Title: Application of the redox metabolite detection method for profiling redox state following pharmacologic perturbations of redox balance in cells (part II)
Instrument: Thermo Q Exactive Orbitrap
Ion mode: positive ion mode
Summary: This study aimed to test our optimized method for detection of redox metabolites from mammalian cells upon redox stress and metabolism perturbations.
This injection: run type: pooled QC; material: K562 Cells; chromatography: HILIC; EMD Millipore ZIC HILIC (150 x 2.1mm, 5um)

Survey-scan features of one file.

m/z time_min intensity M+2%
862.629 1.68 1.3e6 -
92.952 1.68 1.3e6 -
646.483 1.68 1.2e6 -
786.598 1.72 1.2e8 26
758.567 1.72 6.3e7 -
784.582 1.72 1.9e7 -
782.566 1.72 1.7e7 -
808.582 1.72 1.2e7 -
704.521 1.72 1.0e7 -
730.536 1.72 8.3e6 -
780.551 1.72 6.7e6 -
812.612 1.72 5.4e6 -
772.581 1.72 5.3e6 -
716.556 1.72 4.1e6 -
756.551 1.72 3.9e6 -
794.601 1.72 3.9e6 -
768.586 1.72 3.9e6 -
84.620 1.72 3.7e6 -
792.588 1.72 3.3e6 -
718.535 1.72 3.0e6 -
836.547 1.72 2.6e6 -
742.572 1.72 2.0e6 -
84.285 1.72 1.9e6 -
776.579 1.72 1.8e6 -
338.341 1.72 1.7e6 -
775.600 1.72 1.7e6 -
84.283 1.72 1.6e6 -
768.549 1.72 1.5e6 -
754.535 1.72 1.5e6 -
81.506 1.72 1.5e6 -
725.529 1.72 1.2e6 -
760.582 1.75 3.0e8 12
732.552 1.75 1.2e8 19
706.536 1.75 3.2e7 9
746.603 1.75 2.0e7 11
393.285 1.75 1.5e7 -
744.588 1.75 1.1e7 -
718.571 1.75 1.1e7 -
84.509 1.75 1.0e7 -
746.567 1.75 8.8e6 15
84.507 1.75 8.7e6 -
814.629 1.75 7.3e6 17
678.504 1.75 6.5e6 -
376.258 1.75 6.1e6 -
772.618 1.75 4.8e6 -
744.551 1.75 4.6e6 -
87.399 1.75 4.0e6 -
81.394 1.75 3.9e6 -
692.556 1.75 3.7e6 -
87.398 1.75 3.3e6 -
690.540 1.75 3.2e6 -
81.393 1.75 3.2e6 -
770.601 1.75 2.8e6 -
184.073 1.75 2.3e6 -
716.520 1.75 2.1e6 -
87.511 1.75 1.7e6 -
800.613 1.75 1.7e6 -
87.509 1.75 1.5e6 -
703.572 1.79 2.3e7 10
449.347 1.79 1.2e7 -
701.556 1.79 7.0e6 -
421.316 1.79 4.2e6 -
774.596 1.79 3.6e6 -
442.036 1.82 1.6e7 7
428.020 1.82 4.5e6 -
470.068 1.82 3.0e6 -
304.174 1.82 2.1e6 -
675.541 1.82 1.7e6 -
774.633 1.82 1.6e6 -
474.008 1.82 1.3e6 -
332.206 1.82 1.2e6 -
524.370 1.86 7.0e6 -
720.586 1.86 4.1e6 13
811.664 1.86 1.4e6 -
482.323 1.86 1.2e6 -
522.354 1.89 6.0e6 -
84.620 1.89 2.9e6 -
813.682 1.89 1.8e6 -
288.289 1.89 1.8e6 -
496.339 1.93 1.2e7 -
228.195 1.93 1.7e6 -
74.096 1.96 2.9e7 -
113.059 1.96 2.5e6 -
219.122 1.96 1.5e6 -
217.106 1.96 1.4e6 -
494.323 1.96 1.4e6 -
380.163 2.00 3.7e8 4
160.042 2.00 2.2e8 -
408.194 2.00 2.0e7 4
84.509 2.00 4.3e6 -
335.088 2.00 2.5e6 -
335.126 2.00 2.1e6 -
149.059 2.00 1.3e6 -
335.105 2.04 3.8e8 4
176.070 2.04 9.0e7 -
74.096 2.04 2.5e7 -
357.087 2.04 9.8e6 -
352.131 2.04 9.8e6 -
691.185 2.04 5.6e6 10
307.110 2.04 3.8e6 -
373.060 2.04 3.7e6 -
91.054 2.04 2.5e6 -
380.137 2.04 2.3e6 -
189.069 2.04 2.0e6 -
161.042 2.04 1.9e6 -
160.036 2.04 1.8e6 -
432.279 2.07 1.4e6 -
309.126 2.11 2.1e7 4
343.294 2.11 3.5e6 -
388.253 2.11 2.1e6 -
344.227 2.14 2.4e6 -
135.101 2.18 1.4e6 -
160.042 2.21 2.0e7 -
176.070 2.21 7.8e6 -
300.201 2.21 2.5e6 -
283.174 2.21 1.6e6 -
239.148 2.25 6.9e6 2
124.087 2.25 5.9e6 -
352.131 2.25 2.3e6 -
192.159 2.25 1.7e6 -
180.102 2.25 1.5e6 -
284.206 2.25 1.5e6 -
256.175 2.25 1.4e6 -
74.096 2.29 2.7e7 -
573.236 2.29 9.1e6 -
528.179 2.29 7.3e6 -
353.115 2.29 2.3e6 -
284.196 2.29 1.4e6 -
240.180 2.36 1.5e6 -
195.122 2.39 9.8e6 -
74.096 2.43 2.3e7 -
139.123 2.43 1.7e6 -
114.091 2.43 1.3e6 -
160.075 2.50 1.8e6 6
74.096 2.57 2.5e7 -
124.087 2.57 4.1e6 -
74.096 2.68 2.8e7 -
151.096 2.68 8.5e6 -
194.081 2.68 3.9e6 -
168.123 2.68 2.1e6 -
239.138 2.68 1.6e6 -
355.062 2.72 1.6e6 -
298.096 2.75 4.2e7 4
72.044 2.75 6.3e6 -
136.061 2.75 1.5e6 -
130.086 2.75 1.3e6 -
74.096 2.79 2.6e7 -
175.110 2.79 3.3e6 -
472.208 2.79 2.2e6 -
175.119 2.82 6.4e8 -
130.061 2.82 1.3e8 -
248.207 2.82 1.1e7 -
72.044 2.82 1.1e7 -
176.116 2.82 9.1e6 4
349.230 2.82 4.2e6 -
220.176 2.82 1.6e6 -
131.058 2.82 1.3e6 -
197.101 2.86 6.7e6 -
371.211 2.86 2.6e6 -
175.108 2.86 1.5e6 -
79.021 2.90 9.5e7 -
175.111 2.90 3.8e6 -
75.100 2.90 1.4e6 -
79.021 2.97 7.5e8 -
74.096 3.00 2.3e7 -
79.019 3.00 4.2e6 -
159.031 3.00 2.0e6 -
79.003 3.00 1.6e6 -
79.021 3.04 8.1e8 5
123.055 3.04 4.3e7 -
80.024 3.04 1.9e7 4
80.020 3.04 6.4e6 -
380.163 3.04 2.0e6 -
167.093 3.08 4.0e6 -
246.169 3.11 6.3e7 1
79.024 3.11 2.4e6 -
146.165 3.11 1.5e6 -
144.982 3.15 1.7e6 -
74.096 3.18 2.3e7 -
97.076 3.18 6.5e6 -
124.087 3.18 3.6e6 -
118.086 3.18 1.5e6 -
79.021 3.22 9.1e7 -
355.063 3.22 2.6e7 4
477.949 3.29 5.0e6 16
79.021 3.36 3.7e7 -
74.096 3.36 2.0e7 -
185.092 3.47 2.1e6 -
79.021 3.51 2.5e7 -
152.070 3.51 2.8e6 -
171.084 3.54 4.9e6 -
377.145 3.54 1.7e6 -
353.116 3.58 1.7e7 4
309.126 3.58 1.8e6 -
170.081 3.61 9.2e7 1
232.154 3.61 2.1e7 1
474.008 3.65 4.8e7 12
878.875 3.75 5.9e6 30
124.087 3.75 3.9e6 -
873.920 3.75 2.5e6 37
